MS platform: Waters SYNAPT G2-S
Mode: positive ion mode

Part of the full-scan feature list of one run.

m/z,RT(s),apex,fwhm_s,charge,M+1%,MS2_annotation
721.5043,72,5.7e5,14,1,45,
663.4518,72,5.5e5,14,1,42,
701.4073,72,2.1e5,14,-,-,
607.3894,72,5.5e4,21,1,39,
750.5194,72,1.6e4,14,-,-,
430.2426,76,2.4e5,17,-,-,
285.2209,76,2.6e4,12,-,-,
159.1171,76,1.6e4,17,-,-,
267.2101,76,1.3e4,12,-,-,
385.2728,81,1.2e5,14,-,-,
119.0860,81,6.8e4,26,-,-,
547.3575,81,3.5e4,29,-,-,
523.3029,81,2.3e4,29,-,-,
635.4110,81,1.9e4,17,-,-,
133.0862,81,1.6e4,22,-,-,
489.3185,81,1.0e4,26,1,33,
283.1745,81,9.3e3,22,-,-,
177.1122,81,8.5e3,56,-,-,
767.4888,84,4.3e4,26,-,-,
709.4472,84,3.8e4,35,-,-,
766.5310,84,1.8e4,42,-,-,
699.4047,84,1.5e4,30,-,-,
441.1298,84,1.1e4,12,-,-,
437.3038,84,8.3e3,21,-,-,
165.0483,89,4.3e4,16,-,-,
769.4699,89,3.4e4,17,-,-,
133.0764,93,3.0e5,21,-,-,
769.5433,93,6.2e4,21,-,-,
360.3616,93,2.1e4,17,-,-,
282.2786,93,1.7e4,35,-,-,
304.2992,97,1.3e5,16,1,21,
284.3307,97,6.9e4,16,-,-,
844.5221,102,6.2e5,18,-,-,
842.5020,102,5.2e4,30,1,33,
822.5333,106,9.8e4,23,-,-,
792.5504,106,5.7e4,23,1,48,
794.5651,106,3.8e4,25,-,-,
824.5507,106,1.7e4,30,-,-,
184.0734,111,6.3e5,13,1,5,
478.3278,111,4.0e5,14,-,-,
541.2594,111,8.9e4,26,-,-,
550.3277,111,3.6e4,18,-,-,
385.2727,111,3.1e4,18,-,-,
623.5007,111,2.7e4,18,-,-,
125.0001,111,2.6e4,13,-,-,
599.5005,111,2.5e4,23,-,-,
764.5196,111,2.2e4,14,1,49,
784.4912,111,1.6e4,26,-,-,
732.5499,111,1.4e4,14,1,42,
828.5180,111,1.2e4,30,-,-,
730.5357,111,1.1e4,17,-,-,
459.2790,111,1.1e4,47,-,-,
543.2599,111,8.9e3,26,-,-,
123.0559,115,3.4e5,33,1,6,
409.1823,115,3.9e4,47,-,-,
365.1565,115,2.9e4,47,1,17,
321.1305,115,2.0e4,33,1,15,
497.3033,115,1.7e4,12,-,-,
536.2951,115,1.1e4,21,-,-,
450.2665,115,8.6e3,12,-,-,
480.2765,119,3.1e5,12,1,25,
462.2661,119,1.9e5,16,1,25,
496.2715,119,1.4e5,16,1,27,
498.2866,119,6.5e4,12,-,-,
478.2608,119,4.9e4,16,1,29,
552.2372,119,3.4e4,16,1,30,
460.2503,119,2.9e4,16,1,36,
337.2521,119,2.8e4,16,-,-,
688.3429,119,2.4e4,12,-,-,
644.3746,119,2.0e4,12,-,-,
335.2364,119,1.6e4,16,-,-,
590.1942,119,1.3e4,12,-,-,
536.2630,119,1.2e4,12,-,-,
574.2195,119,1.0e4,12,-,-,
515.3126,119,9.6e3,16,-,-,
353.2470,119,8.3e3,30,-,-,
664.3431,123,2.3e4,21,1,35,
642.3590,127,8.5e3,30,1,39,
415.2529,132,9.7e3,38,-,-,
371.2264,132,9.3e3,33,-,-,
153.0662,135,1.1e4,30,-,-,
250.0933,140,9.2e4,42,1,12,
136.0621,140,6.3e4,42,1,5,C5H6N5+
717.3642,140,4.5e4,17,1,30,
673.3380,140,4.1e4,22,1,31,
696.4352,140,1.7e4,17,1,37,
652.4090,140,1.7e4,22,-,-,
136.0397,140,1.1e4,30,1,11,
761.3900,144,3.2e4,21,1,35,
805.4162,144,3.2e4,17,1,36,
849.4428,144,2.2e4,21,-,-,
740.4604,144,1.4e4,21,1,39,
784.4874,144,1.4e4,17,1,46,
285.0977,149,1.2e4,38,1,22,
538.2786,156,6.4e4,26,1,31,
167.0930,156,3.1e4,35,1,11,
209.1324,156,1.2e4,21,1,16,
560.2608,156,1.1e4,26,1,30,
448.3408,156,1.1e4,25,1,31,
616.3435,156,1.1e4,26,1,29,
429.2390,156,8.4e3,26,-,-,
462.2662,161,1.1e6,21,1,26,
554.2528,161,2.9e5,21,1,26,
592.2087,161,1.1e5,51,1,26,
337.2520,161,1.1e5,21,1,24,
576.2345,161,6.9e4,51,1,27,
319.2413,161,3.1e4,21,1,27,
536.2430,161,2.0e4,21,1,30,
520.2686,161,1.6e4,21,1,30,
227.1428,161,8.8e3,21,-,-,
574.3499,161,8.6e3,21,1,36,
796.5218,174,5.7e4,21,1,45,
137.0462,182,8.3e3,30,-,-,
480.2765,186,2.3e5,47,1,26,
498.2867,191,3.4e4,42,1,28,
464.2637,195,1.1e4,50,-,-,
524.3693,200,3.5e5,30,1,24,LPC 18:0; C26H54NO7P [M+H]+
544.3379,200,2.4e5,26,1,27,LPC 20:4; C28H50NO7P [M+H]+
568.3381,200,2.0e5,30,1,29,LPC 22:6; C30H50NO7P [M+H]+
582.2940,200,5.9e4,26,-,-,
607.2972,200,1.8e4,30,1,50,
566.3199,200,1.6e4,26,-,-,
506.3588,200,1.1e4,30,1,27,
504.3427,200,1.0e4,30,1,30,
520.3381,203,5.1e5,26,1,25,LPC 18:2; C26H50NO7P [M+H]+
522.3532,203,2.9e5,25,1,24,
184.0735,203,7.3e4,47,1,5,
136.0621,203,7.1e4,26,1,6,C5H6N5+
542.3211,203,5.1e4,30,-,-,
502.3276,203,1.6e4,33,1,31,
510.3537,203,1.3e4,30,1,31,
496.3385,208,1.7e6,30,1,24,LPC 16:0; C24H50NO7P [M+H]+
478.3280,208,4.8e4,30,1,26,
104.1074,208,3.7e4,33,1,5,
552.2371,208,1.1e4,33,1,32,
497.3029,208,8.9e3,38,-,-,
494.3228,212,4.0e4,30,1,27,
496.2713,212,2.4e4,33,1,36,
526.2911,220,2.2e4,30,1,30,
502.2911,224,3.7e4,30,1,28,
482.3227,224,1.9e4,33,1,24,
540.2467,224,1.2e4,42,1,39,
480.3076,229,1.6e4,30,1,27,
478.2909,233,8.5e3,30,1,28,
268.1038,238,5.3e4,25,1,13,
454.2917,238,2.2e4,30,1,26,
492.2475,238,1.3e4,25,1,26,
313.2733,238,1.2e4,51,-,-,
436.2812,238,9.0e3,30,1,24,
534.2942,241,6.0e5,26,1,23,
558.2939,241,2.0e5,38,1,25,
518.3203,241,1.8e5,26,1,24,C24H50NNaO7P+
560.3082,241,1.4e5,30,1,25,
542.3205,241,6.5e4,26,1,28,
566.3201,241,3.2e4,26,1,30,
459.2471,241,2.1e4,26,-,-,
532.2784,241,1.5e4,30,1,30,
475.2206,241,1.5e4,30,1,23,
483.2467,241,1.1e4,26,1,38,
227.1406,241,1.0e4,33,1,14,
562.3247,245,1.9e5,26,1,25,
606.2940,245,1.2e5,26,1,31,
582.2940,245,1.1e5,26,1,27,
546.3512,245,6.7e4,33,1,28,C26H54NNaO7P+
590.3200,245,3.3e4,26,1,30,
113.0349,245,1.1e4,26,-,-,
580.2789,245,8.9e3,35,1,36,
576.2349,250,6.9e4,38,-,-,
563.2202,250,1.5e4,30,1,36,
560.2611,250,1.3e4,45,1,31,
302.1956,250,1.0e4,21,1,22,
578.2347,250,9.9e3,38,1,30,
462.2660,259,5.6e5,30,1,26,
137.0462,267,2.2e6,29,1,5,
119.0356,267,5.6e4,29,1,5,
110.0353,267,4.5e4,29,-,-,
652.3349,267,2.0e4,21,1,36,
634.2533,275,9.6e3,26,1,37,
332.3306,288,7.4e4,253,1,22,
304.2993,288,3.8e4,253,-,-,
608.2358,288,1.1e4,26,1,33,
570.2806,292,5.5e4,24,1,27,
758.2187,292,1.8e4,180,1,74,
360.3617,292,1.1e4,256,1,28,
552.2699,292,1.1e4,21,1,32,
208.1694,292,1.0e4,256,1,21,
385.2724,292,8.3e3,38,1,26,
240.1018,297,3.6e5,21,1,14,
526.3119,297,1.7e4,26,1,26,
832.2373,297,1.3e4,92,-,-,
834.2358,297,9.0e3,96,1,59,
160.0759,300,4.8e4,17,1,10,
136.0621,300,1.2e4,24,-,-,
268.1038,300,1.1e4,21,-,-,
173.0713,300,8.6e3,17,-,-,
332.2426,300,8.2e3,21,-,-,
260.1854,304,4.5e4,29,1,15,
546.2811,304,2.7e4,24,1,30,
166.0725,304,1.5e4,21,-,-,
253.1164,304,9.5e3,21,-,-,
